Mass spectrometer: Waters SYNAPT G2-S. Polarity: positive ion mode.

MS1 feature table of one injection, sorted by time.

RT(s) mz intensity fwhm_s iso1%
524 129.102 1.5e2 14 -
525 180.985 2.1e2 9 -
526 414.882 4.4e2 6 -
526 354.282 2.2e2 10 36
526 181.171 1.5e2 10 -
527 302.945 4.8e2 12 -
527 354.865 3.6e2 16 -
527 340.901 3.2e2 15 -
527 237.151 2.5e2 45 -
528 486.497 4.8e2 12 -
528 332.884 4.5e2 7 -
528 354.861 3.4e2 13 -
528 241.945 3.1e2 7 -
528 438.843 2.8e2 6 -
528 120.953 2.6e2 17 -
528 476.795 2.0e2 4 -
528 358.872 1.7e2 7 -
528 187.125 1.6e2 19 -
528 176.961 1.5e2 29 -
529 234.907 3.9e2 15 -
529 686.190 3.5e2 10 -
529 362.365 3.0e2 10 -
529 336.894 2.9e2 8 -
529 338.886 2.7e2 16 -
529 420.895 2.4e2 7 -
529 256.925 2.1e2 5 -
529 452.836 2.0e2 5 -
529 138.963 2.0e2 23 -
529 611.181 2.0e2 26 -
529 438.834 1.8e2 4 -
529 356.859 1.6e2 10 -
529 761.226 1.6e2 24 -
529 320.295 1.6e2 16 -
529 362.883 1.4e2 8 -
529 200.999 1.4e2 4 -
530 171.149 3.4e2 34 -
530 318.919 3.0e2 14 -
530 724.328 2.3e2 20 -
530 177.957 1.4e2 10 -
531 136.931 4.8e2 12 -
531 338.889 4.2e2 13 -
531 324.925 3.3e2 8 -
531 268.299 2.5e2 32 -
531 638.299 2.1e2 6 -
531 255.102 1.9e2 16 -
531 258.280 1.6e2 12 -
531 103.955 1.5e2 19 -
532 162.981 1.9e2 7 -
532 762.213 1.5e2 8 -
534 230.139 2.2e2 14 -
534 760.228 1.8e2 11 -
534 200.997 1.8e2 9 -
534 179.990 1.7e2 13 -
534 143.969 1.5e2 13 -
535 710.196 3.3e2 25 -
535 268.301 2.2e2 9 -
535 163.978 2.1e2 15 -
535 836.229 1.8e2 11 -
535 570.456 1.6e2 20 -
535 552.262 1.4e2 19 -
536 118.085 2.2e2 11 -
536 259.117 2.1e2 12 -
536 278.961 1.8e2 8 -
536 515.528 1.7e2 8 -
537 280.096 2.7e2 21 -
538 832.247 3.7e2 29 -
538 258.278 2.3e2 14 -
538 206.044 2.2e2 20 -
538 182.081 1.6e2 21 -
538 392.245 1.5e2 12 -
538 316.087 1.4e2 5 -
539 227.108 3.4e2 6 -
539 710.203 2.9e2 8 -
539 226.144 1.5e2 16 -
541 611.184 2.9e2 5 -
542 275.104 3.1e2 8 -
542 326.377 2.6e2 28 -
542 217.104 2.1e2 25 -
542 752.241 1.9e2 11 -
543 487.504 2.4e2 36 -
543 180.986 1.7e2 22 -
543 308.187 1.5e2 21 -
544 203.105 1.5e2 10 -
544 810.380 1.4e2 13 -
545 237.153 2.9e2 5 -
545 210.111 1.9e2 8 -
545 831.301 1.4e2 13 -
546 834.251 2.5e2 7 -
546 659.233 2.3e2 13 -
546 255.106 1.7e2 11 -
546 196.876 1.6e2 13 -
546 132.101 1.4e2 34 -
547 256.078 1.8e2 15 -
549 557.217 2.9e2 9 -
549 143.030 2.0e2 8 -
549 168.047 2.0e2 37 -
549 729.292 1.7e2 27 -
549 180.903 1.6e2 17 -
550 300.113 2.2e2 12 -
550 166.097 1.5e2 18 -
551 133.063 2.2e2 11 -
551 745.266 2.0e2 8 -
551 240.911 1.5e2 22 -
551 180.102 1.4e2 16 -
552 693.173 2.1e2 22 -
552 506.275 1.6e2 9 -
552 294.173 1.5e2 13 -
552 231.124 1.4e2 12 -
553 255.133 3.1e2 14 -
553 317.082 1.6e2 26 -
554 833.238 4.7e2 16 -
554 253.155 3.0e2 17 -
554 130.086 2.5e2 30 -
554 218.185 2.4e2 9 -
554 402.096 2.2e2 10 -
554 376.358 1.7e2 9 -
554 332.357 1.6e2 9 -
554 209.153 1.5e2 29 -
555 175.119 3.2e2 6 -
555 815.327 1.6e2 9 71
556 834.238 4.6e2 23 -
556 487.159 3.2e2 13 -
556 660.232 1.6e2 14 -
557 256.117 2.9e2 18 -
557 752.233 2.6e2 22 -
557 247.165 1.8e2 31 -
557 388.393 1.6e2 31 -
557 150.111 1.5e2 14 -
558 359.124 2.9e2 6 -
558 184.059 2.0e2 10 -
558 745.256 1.4e2 14 -
558 234.181 1.4e2 11 -
559 348.324 3.7e2 20 -
559 685.194 3.5e2 10 -
559 354.284 3.2e2 41 -
559 187.126 2.6e2 16 -
559 226.180 2.3e2 21 -
559 170.093 1.9e2 9 -
561 129.102 2.4e2 14 -
561 335.340 1.9e2 37 -
562 136.061 3.8e2 42 -
562 213.072 3.6e2 13 -
562 459.195 3.1e2 20 -
562 471.180 2.8e2 28 -
562 375.096 2.7e2 19 -
562 752.227 2.1e2 10 -
562 213.114 1.4e2 21 -
563 573.191 3.6e2 13 -
563 255.106 2.5e2 7 -
563 338.883 1.4e2 10 -
564 611.185 1.8e2 12 -
565 760.226 3.6e2 7 -
565 316.088 2.2e2 24 -
566 228.090 3.1e2 21 -
566 724.337 2.1e2 21 -
567 381.147 2.3e2 20 -
567 199.180 2.3e2 18 -
567 253.119 1.5e2 8 -
567 126.091 1.4e2 11 -
568 227.110 3.9e2 38 -
568 320.293 1.7e2 10 -
568 612.180 1.5e2 16 -
569 686.200 3.8e2 9 -
569 164.091 2.4e2 16 -
569 230.248 1.8e2 11 -
569 162.981 1.7e2 28 -
570 515.537 4.6e2 27 -
570 182.985 2.1e2 6 -
570 209.154 1.5e2 7 -
571 212.091 3.8e2 5 -
571 103.075 2.6e2 11 -
571 643.253 2.3e2 5 -
571 411.101 2.3e2 8 -
571 242.101 1.9e2 92 -
571 309.163 1.6e2 7 -
573 210.112 3.3e2 18 -
573 150.112 1.9e2 37 -
573 693.179 1.9e2 53 -
573 302.948 1.8e2 13 -
573 711.203 1.5e2 14 -
574 346.309 2.9e2 11 -
574 764.636 1.8e2 15 -
574 308.186 1.6e2 7 -
575 138.055 4.5e2 35 -
575 149.023 3.5e2 17 -
575 459.477 2.5e2 4 -
575 834.248 2.4e2 6 -
575 181.169 2.1e2 10 -
575 314.143 1.6e2 13 -
575 190.097 1.4e2 21 -
576 302.944 3.6e2 22 -
576 194.153 3.5e2 12 -
576 234.907 3.2e2 30 -
576 195.122 2.1e2 16 -
576 255.103 2.0e2 10 -
576 317.907 1.6e2 6 -
577 348.326 3.6e2 17 -
577 206.044 2.9e2 24 -
577 140.002 1.4e2 16 -
577 356.874 1.4e2 7 -
